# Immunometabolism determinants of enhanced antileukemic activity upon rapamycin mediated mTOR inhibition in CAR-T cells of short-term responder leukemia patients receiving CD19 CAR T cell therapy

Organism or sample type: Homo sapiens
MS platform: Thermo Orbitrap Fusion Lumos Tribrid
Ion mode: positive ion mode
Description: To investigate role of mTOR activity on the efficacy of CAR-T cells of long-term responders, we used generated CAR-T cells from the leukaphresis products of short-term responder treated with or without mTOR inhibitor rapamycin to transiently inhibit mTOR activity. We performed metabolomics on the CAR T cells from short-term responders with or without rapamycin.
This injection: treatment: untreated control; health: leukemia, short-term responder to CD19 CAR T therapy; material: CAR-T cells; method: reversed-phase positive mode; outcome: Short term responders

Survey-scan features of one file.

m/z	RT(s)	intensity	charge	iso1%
427.270	928	5.1e5	-	-
878.282	929	1.1e6	1	85
454.389	929	8.3e5	-	-
405.266	929	6.9e5	-	-
398.363	930	2.1e6	1	27
630.174	930	2.0e6	-	-
100.014	930	8.2e5	-	-
138.995	930	7.1e5	-	-
403.319	930	6.9e5	-	-
777.233	930	6.7e5	-	-
197.154	930	5.0e5	-	-
156.991	930	4.8e5	-	-
430.244	930	7.3e5	-	-
363.326	931	2.0e6	-	-
1001.287	931	1.8e6	-	-
490.301	931	9.4e5	-	-
205.122	931	7.4e5	-	-
813.684	931	7.3e5	-	-
780.551	931	5.7e5	-	-
113.017	931	1.0e6	-	-
705.329	931	8.5e5	-	-
778.574	931	5.3e5	-	-
805.553	931	5.1e5	-	-
760.581	933	2.1e6	-	-
140.996	933	1.1e6	-	-
131.070	933	7.9e5	-	-
776.232	933	6.4e5	-	-
272.186	933	5.4e5	-	-
530.442	933	5.3e5	-	-
540.464	933	4.7e5	-	-
151.087	934	1.2e6	-	-
1002.285	934	1.1e6	-	-
299.186	934	6.5e5	-	-
420.223	934	5.8e5	-	-
452.285	934	5.7e5	-	-
540.499	934	5.6e5	-	-
494.296	935	1.4e6	-	-
448.254	935	1.3e6	-	-
285.170	935	1.0e6	-	-
452.249	935	1.0e6	-	-
327.217	935	7.6e5	-	-
277.180	935	6.3e5	-	-
271.190	935	6.0e5	-	-
528.426	935	5.7e5	-	-
481.279	935	5.6e5	-	-
480.317	935	4.3e5	-	-
267.159	935	1.9e6	-	-
409.201	935	1.8e6	-	-
434.275	935	1.4e6	-	-
316.176	935	1.1e6	-	-
522.327	935	8.4e5	-	-
345.190	935	8.1e5	-	-
437.256	935	5.8e5	-	-
179.143	935	4.7e5	-	-
377.229	936	2.1e6	-	-
360.202	936	1.4e6	-	-
111.522	936	1.2e6	-	-
330.191	936	1.1e6	-	-
225.112	936	9.6e5	-	-
328.212	936	8.0e5	-	-
213.148	936	7.9e5	-	-
100.014	936	6.8e5	-	-
267.121	936	6.6e5	-	-
807.571	936	6.0e5	-	-
354.285	936	5.8e5	-	-
192.102	936	4.8e5	-	-
227.128	936	1.4e6	-	-
113.060	936	1.3e6	-	-
122.101	936	1.1e6	-	-
207.018	936	7.9e5	-	-
363.220	936	6.7e5	-	-
166.086	936	6.3e5	-	-
319.194	936	6.2e5	-	-
158.154	936	5.8e5	-	-
514.410	936	5.6e5	-	-
528.462	936	4.6e5	-	-
716.552	937	1.3e6	1	36
352.197	937	1.2e6	-	-
462.306	937	1.1e6	-	-
390.212	937	1.1e6	-	-
466.265	937	1.0e6	-	-
409.260	937	7.4e5	-	-
474.306	937	6.8e5	-	-
406.207	937	5.3e5	-	-
372.274	937	5.1e5	-	-
223.169	937	8.7e5	-	-
512.432	937	8.6e5	-	-
512.306	937	6.9e5	-	-
243.123	937	6.7e5	-	-
225.149	937	6.5e5	-	-
477.394	937	6.0e5	-	-
484.311	937	5.7e5	-	-
161.096	937	5.5e5	-	-
483.296	937	4.8e5	-	-
672.526	938	2.2e6	1	38
155.107	938	1.7e6	-	-
745.558	938	9.7e5	-	-
214.253	938	9.3e5	-	-
372.238	938	8.6e5	-	-
383.243	938	7.2e5	-	-
479.409	938	6.4e5	-	-
203.220	938	5.5e5	-	-
342.300	938	4.8e5	-	-
436.254	939	1.9e6	-	-
422.275	939	1.5e6	-	-
404.228	939	1.2e6	-	-
416.264	939	1.0e6	-	-
413.216	939	8.4e5	-	-
362.254	939	7.9e5	-	-
480.280	939	7.7e5	-	-
518.297	939	5.1e5	-	-
441.210	939	1.5e6	-	-
394.244	939	1.4e6	-	-
396.223	939	1.2e6	-	-
462.270	939	1.0e6	-	-
469.241	939	9.0e5	-	-
109.065	939	8.2e5	-	-
337.203	939	7.5e5	-	-
143.959	939	6.2e5	-	-
368.228	939	5.8e5	-	-
343.211	939	5.5e5	-	-
517.387	939	5.3e5	-	-
416.301	939	4.7e5	-	-
541.450	940	1.7e6	-	-
478.301	940	1.6e6	-	-
374.217	940	1.6e6	-	-
402.249	940	1.4e6	-	-
410.239	940	1.3e6	1	43
476.286	940	1.3e6	-	-
366.212	940	1.1e6	-	-
434.239	940	1.0e6	-	-
398.239	940	1.0e6	-	-
422.239	940	1.0e6	-	-
357.152	940	1.0e6	-	-
492.281	940	1.0e6	-	-
258.170	940	9.2e5	-	-
485.273	940	9.0e5	-	-
188.001	940	8.7e5	-	-
477.231	940	8.2e5	-	-
399.238	940	8.0e5	-	-
685.435	940	7.8e5	-	-
453.247	940	7.1e5	-	-
515.283	940	6.5e5	-	-
446.311	940	6.4e5	-	-
221.117	940	6.2e5	-	-
416.228	940	5.8e5	-	-
265.180	940	5.7e5	-	-
530.441	940	5.4e5	-	-
531.278	940	5.0e5	-	-
359.244	940	1.7e6	2	43
167.107	940	1.5e6	-	-
450.270	940	1.5e6	-	-
236.130	940	1.1e6	-	-
401.216	940	8.9e5	-	-
541.299	940	8.2e5	-	-
423.237	940	8.1e5	-	-
437.215	940	7.6e5	-	-
443.263	940	7.6e5	-	-
397.222	940	7.5e5	-	-
453.210	940	7.4e5	-	-
536.343	940	6.1e5	-	-
495.257	940	6.0e5	-	-
146.977	940	5.8e5	-	-
468.280	940	5.8e5	-	-
379.173	940	5.8e5	-	-
528.301	940	5.0e5	-	-
408.223	941	1.4e6	-	-
147.984	941	1.3e6	-	-
424.254	941	1.1e6	-	-
481.241	941	1.0e6	-	-
345.152	941	9.5e5	-	-
383.168	941	9.5e5	-	-
313.274	941	8.4e5	-	-
423.199	941	8.4e5	-	-
529.262	941	8.2e5	-	-
364.197	941	8.2e5	-	-
445.241	941	7.9e5	-	-
401.179	941	7.6e5	-	-
279.232	941	7.3e5	-	-
511.251	941	7.2e5	-	-
340.197	941	7.1e5	-	-
371.168	941	6.9e5	-	-
460.255	941	6.7e5	-	-
413.179	941	6.7e5	-	-
371.206	941	6.2e5	-	-
407.245	941	5.8e5	-	-
405.267	941	5.8e5	-	-
524.307	941	5.8e5	-	-
279.120	941	4.9e5	-	-
480.317	941	4.4e5	-	-
378.249	941	1.4e6	-	-
234.132	941	1.4e6	-	-
124.084	941	1.3e6	-	-
466.301	941	1.2e6	-	-
585.477	941	1.2e6	-	-
485.236	941	8.0e5	-	-
223.989	941	7.9e5	-	-
417.210	941	7.6e5	-	-
497.236	941	7.4e5	-	-
557.293	941	7.0e5	-	-
235.634	941	7.0e5	-	-
520.312	941	6.9e5	-	-
748.527	941	6.9e5	-	-
427.270	941	6.5e5	-	-
438.270	942	1.7e6	-	-
239.128	942	1.4e6	-	-
413.324	942	1.1e6	-	-
484.436	942	7.9e5	-	-
299.149	942	7.2e5	-	-
761.585	942	6.8e5	-	-
295.116	942	6.6e5	-	-
756.555	942	6.1e5	-	-
414.358	942	5.5e5	-	-
307.153	942	5.4e5	-	-
293.211	942	5.0e5	-	-
457.350	943	1.4e6	-	-
436.400	943	1.1e6	-	-
480.426	943	9.7e5	-	-
165.113	943	7.5e5	-	-
161.096	943	6.5e5	-	-
276.144	943	5.9e5	-	-
342.228	943	5.2e5	-	-
137.132	943	4.6e5	-	-
118.065	943	2.2e6	-	-
410.275	943	1.4e6	-	-
364.342	943	1.3e6	-	-
256.154	943	9.1e5	-	-
219.138	943	8.5e5	-	-
175.112	943	8.5e5	-	-
151.075	943	7.8e5	-	-
461.361	943	7.4e5	-	-
319.195	943	6.0e5	-	-
365.157	943	5.7e5	-	-
185.117	943	5.0e5	-	-
346.259	943	4.9e5	-	-
448.291	944	1.6e6	-	-
456.405	944	1.4e6	-	-
446.275	944	1.2e6	-	-
482.296	944	9.9e5	-	-
391.342	944	9.2e5	-	-
474.270	944	7.8e5	-	-
392.374	944	6.6e5	-	-
778.232	944	4.1e5	-	-
115.075	944	1.7e6	-	-
272.186	944	5.9e5	-	-
344.207	945	1.1e6	-	-
393.266	945	6.1e5	-	-
170.118	945	5.0e5	-	-
454.426	945	4.8e5	-	-
559.131	945	1.9e6	-	-
281.051	945	1.6e6	-	-
503.108	945	1.6e6	-	-
560.132	945	1.4e6	-	-
852.233	945	1.1e6	-	-
308.026	946	1.3e6	-	-
429.089	946	1.3e6	-	-
322.078	946	1.3e6	-	-
224.063	946	1.2e6	-	-
251.164	946	1.2e6	-	-
373.080	946	1.0e6	-	-
442.389	946	7.3e5	-	-
286.201	946	7.0e5	-	-
768.552	946	6.5e5	-	-
681.482	946	6.2e5	-	-
470.384	946	6.2e5	-	-
518.296	946	6.2e5	-	-
153.055	946	6.1e5	-	-
483.296	946	5.4e5	-	-
463.378	946	4.5e5	-	-
854.230	947	8.8e5	-	-
492.317	947	7.9e5	-	-
465.394	947	6.9e5	-	-
480.317	947	6.5e5	-	-
532.312	947	6.2e5	-	-
200.237	947	6.2e5	-	-
267.121	947	6.1e5	-	-
315.180	947	6.6e5	-	-
203.220	947	6.5e5	-	-
512.306	947	5.9e5	-	-
304.176	948	1.8e6	-	-
418.280	948	1.3e6	-	-
353.234	948	1.0e6	-	-
853.232	948	9.3e5	-	-
505.367	948	7.5e5	-	-
508.311	948	7.3e5	-	-
488.286	948	7.2e5	-	-
301.165	948	6.9e5	-	-
498.415	948	6.3e5	-	-
194.118	948	6.1e5	-	-
726.485	948	5.9e5	-	-
411.238	948	5.9e5	-	-
423.237	948	5.5e5	-	-
257.138	948	1.1e6	-	-
239.164	948	1.0e6	-	-
169.122	948	6.8e5	-	-
550.322	948	6.6e5	-	-
386.290	948	5.1e5	-	-
192.102	948	5.1e5	-	-
235.169	949	6.6e5	-	-
165.113	950	1.3e6	-	-
476.322	950	5.8e5	-	-
414.249	950	5.5e5	-	-
463.415	950	4.8e5	-	-
300.254	951	5.8e5	-	-
121.089	951	1.8e6	-	-
355.211	951	8.3e5	-	-
439.271	951	7.9e5	-	-
358.259	951	7.3e5	-	-
453.247	951	7.3e5	-	-
299.185	951	5.6e5	-	-
528.463	951	5.6e5	-	-
1075.302	951	4.6e5	-	-
136.112	952	1.6e6	-	-
316.212	952	1.3e6	-	-
388.233	952	1.2e6	-	-
382.244	952	1.2e6	-	-
262.165	952	9.6e5	-	-
149.096	952	9.0e5	-	-
390.285	952	6.1e5	-	-
229.143	952	6.1e5	-	-
272.186	952	5.8e5	-	-
379.212	952	5.2e5	-	-
154.086	952	4.1e5	-	-
393.373	953	1.2e6	-	-
318.228	953	1.0e6	-	-
444.405	953	9.9e5	-	-
952.300	953	8.0e5	-	-
364.342	953	6.6e5	-	-
351.326	953	6.6e5	-	-
200.237	953	6.2e5	-	-
375.362	953	6.1e5	-	-
167.070	953	5.1e5	-	-
490.265	953	5.1e5	-	-
469.241	953	5.1e5	-	-
357.152	953	5.1e5	-	-
150.091	953	1.9e6	-	-
141.091	953	1.7e6	-	-
314.196	953	8.9e5	-	-
520.312	953	8.2e5	-	-
474.306	953	7.7e5	-	-
402.285	953	7.0e5	-	-
248.170	953	5.5e5	-	-
465.246	953	4.7e5	-	-
122.091	954	7.9e5	-	-
213.148	954	6.8e5	-	-
283.190	954	6.6e5	-	-
524.307	954	5.4e5	-	-
250.144	954	5.0e5	-	-
454.426	954	8.6e5	-	-
953.301	954	8.1e5	-	-
376.269	954	7.2e5	-	-
405.267	954	6.1e5	-	-
340.358	954	5.7e5	-	-
1220.343	954	5.6e5	-	-
360.238	955	2.0e6	-	-
929.267	955	9.9e5	-	-
534.327	955	7.8e5	-	-
347.226	955	6.8e5	-	-
384.347	955	5.6e5	-	-
497.236	955	5.5e5	-	-
271.190	955	5.5e5	-	-
171.149	955	5.3e5	-	-
155.070	955	5.2e5	-	-
522.291	955	4.8e5	-	-
367.249	955	4.5e5	-	-
954.299	956	6.3e5	-	-
777.233	956	4.8e5	-	-
350.254	956	4.7e5	-	-
363.220	957	6.0e5	-	-
446.311	957	7.6e5	-	-
427.397	957	5.8e5	-	-
488.286	957	5.7e5	-	-
293.211	957	4.9e5	-	-
705.194	958	2.2e6	1	51
418.244	958	1.7e6	-	-
453.395	958	1.2e6	-	-
504.318	958	9.3e5	-	-
498.452	958	8.6e5	-	-
703.214	958	7.8e5	-	-
481.280	958	6.0e5	-	-
372.274	958	5.6e5	-	-
324.202	958	2.1e6	-	-
330.228	958	1.3e6	-	-
332.170	958	1.1e6	-	-
450.306	958	8.5e5	-	-
391.357	958	8.0e5	-	-
435.384	958	7.2e5	-	-
400.233	958	6.7e5	-	-
475.376	958	6.3e5	-	-
125.090	958	6.1e5	-	-
445.120	958	5.5e5	-	-
443.263	958	5.5e5	-	-
431.350	958	5.4e5	-	-
350.217	959	2.2e6	-	-
122.101	959	1.3e6	-	-
366.249	959	1.3e6	-	-
344.243	959	9.6e5	-	-
302.160	959	7.5e5	-	-
279.121	959	6.9e5	-	-
371.168	959	6.4e5	-	-
